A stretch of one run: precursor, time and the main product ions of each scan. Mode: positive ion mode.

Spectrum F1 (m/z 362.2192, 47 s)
157.085 (26.22)
228.121 (100.00)
229.122 (12.68)

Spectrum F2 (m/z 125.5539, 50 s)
78.999 (42.46)
80.994 (32.42)
84.960 (75.34)
89.964 (35.16)
99.005 (100.00)
106.988 (31.52)
107.006 (43.85)
114.045 (44.75)
115.004 (15.06)
117.049 (51.12)
118.008 (54.35)

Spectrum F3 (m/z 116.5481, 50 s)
87.029 (58.30)
96.035 (70.21)
107.926 (11.26)
114.044 (100.00)
115.012 (70.21)

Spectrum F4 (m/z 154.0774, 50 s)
96.033 (3.34)
105.036 (6.86)
107.875 (0.82)
114.046 (7.36)
115.007 (5.58)
118.092 (1.95)
123.054 (3.91)
123.988 (3.23)
125.005 (5.97)
125.052 (12.30)
130.025 (3.38)
131.001 (2.17)
133.017 (2.63)
133.047 (3.84)
133.980 (3.98)
134.061 (4.87)
142.978 (1.92)
144.027 (3.31)
151.037 (2.99)
154.077 (100.00)

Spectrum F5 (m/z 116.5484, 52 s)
77.073 (37.18)
78.025 (73.10)
84.962 (55.76)
87.032 (71.78)
96.993 (16.03)
98.009 (51.27)
99.973 (47.44)
105.040 (72.41)
114.000 (73.73)
114.044 (100.00)

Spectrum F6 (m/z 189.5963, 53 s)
98.931 (9.05)
115.006 (34.39)
125.985 (49.77)
129.053 (38.01)
133.019 (34.39)
134.943 (65.61)
141.019 (45.25)
143.105 (17.19)
143.993 (49.32)
147.067 (54.30)
151.032 (70.59)
152.950 (28.51)
157.001 (11.76)
159.928 (38.01)
161.022 (49.77)
162.008 (9.05)
162.070 (54.30)
163.010 (13.57)
165.041 (29.41)
166.006 (37.10)
170.122 (100.00)
170.959 (32.13)
171.014 (42.99)
171.030 (34.84)
172.990 (46.61)
173.047 (45.25)

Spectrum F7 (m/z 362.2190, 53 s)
157.083 (28.96)
228.120 (100.00)
229.123 (10.75)

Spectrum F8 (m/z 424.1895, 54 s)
187.030 (6.13)
205.041 (6.72)
214.073 (17.92)
219.096 (6.39)
228.122 (6.59)
232.084 (14.95)
237.056 (5.73)
244.083 (19.96)
248.996 (5.80)
261.962 (6.39)
262.095 (40.26)
263.097 (6.26)
277.157 (5.86)
280.110 (11.46)
288.981 (6.79)
290.091 (88.53)
290.233 (5.53)
291.091 (14.43)
303.112 (13.38)
304.110 (7.24)
305.125 (5.80)
308.060 (6.72)
308.099 (46.58)
309.104 (9.81)
310.915 (5.86)
321.121 (20.56)
322.196 (6.85)
326.093 (7.57)
338.200 (6.46)
346.012 (7.45)
363.846 (5.99)
378.183 (100.00)
379.183 (17.92)
406.985 (8.04)
408.975 (7.90)
424.190 (31.69)

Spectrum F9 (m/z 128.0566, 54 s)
83.050 (22.83)
87.024 (100.00)
96.027 (29.88)
99.002 (31.96)
105.038 (64.31)
108.042 (38.18)
114.030 (39.84)
114.042 (85.89)
118.006 (40.26)
125.856 (7.47)

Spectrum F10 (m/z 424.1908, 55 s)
154.083 (6.91)
157.095 (6.05)
191.061 (7.46)
209.069 (5.14)
214.087 (5.20)
219.060 (7.09)
224.911 (7.34)
232.089 (6.79)
233.064 (5.01)
244.087 (13.76)
245.091 (5.81)
260.916 (7.40)
262.097 (77.39)
264.133 (5.08)
272.889 (5.93)
273.103 (8.44)
276.106 (14.67)
280.111 (9.97)
290.092 (100.00)
291.089 (9.60)
303.116 (16.76)
307.062 (5.01)
308.103 (48.56)
309.102 (12.66)
321.120 (22.51)
322.144 (5.08)
323.664 (6.12)
326.069 (6.18)
349.104 (5.14)
351.867 (6.48)
368.978 (6.67)
378.180 (86.43)
379.180 (15.54)
389.906 (5.81)
406.849 (6.67)
424.185 (19.69)

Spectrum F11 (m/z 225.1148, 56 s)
120.085 (76.36)
170.116 (62.40)
174.143 (40.00)
174.989 (43.02)
177.054 (41.81)
178.043 (64.83)
181.040 (32.12)
184.969 (100.00)
185.977 (64.24)
204.014 (20.60)
206.182 (58.19)
216.105 (50.29)
223.078 (44.23)

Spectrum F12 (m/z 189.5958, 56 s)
84.961 (29.19)
95.048 (16.77)
111.032 (24.86)
112.991 (20.23)
114.051 (29.49)
115.009 (42.76)
116.934 (31.50)
123.058 (9.54)
132.063 (28.33)
133.015 (41.06)
134.944 (76.91)
141.065 (30.65)
143.996 (15.89)
144.999 (17.05)
147.069 (28.05)
147.996 (25.14)
151.027 (50.00)
152.104 (31.50)
152.948 (26.02)
162.009 (91.63)
167.962 (22.26)
170.120 (100.00)
170.211 (8.09)
170.960 (20.81)

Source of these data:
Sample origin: Homo sapiens
Acquired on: maXis
Preparation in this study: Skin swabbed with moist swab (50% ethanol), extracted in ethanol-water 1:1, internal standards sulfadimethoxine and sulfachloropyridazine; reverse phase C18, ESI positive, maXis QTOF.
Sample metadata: clinical group: healthy; extract: ethanol-water 1:1; material: facial skin swab; method: C18 reverse phase, ESI positive, maXis
Dataset: Shiseido skin samples
Keywords: skin, beauty products
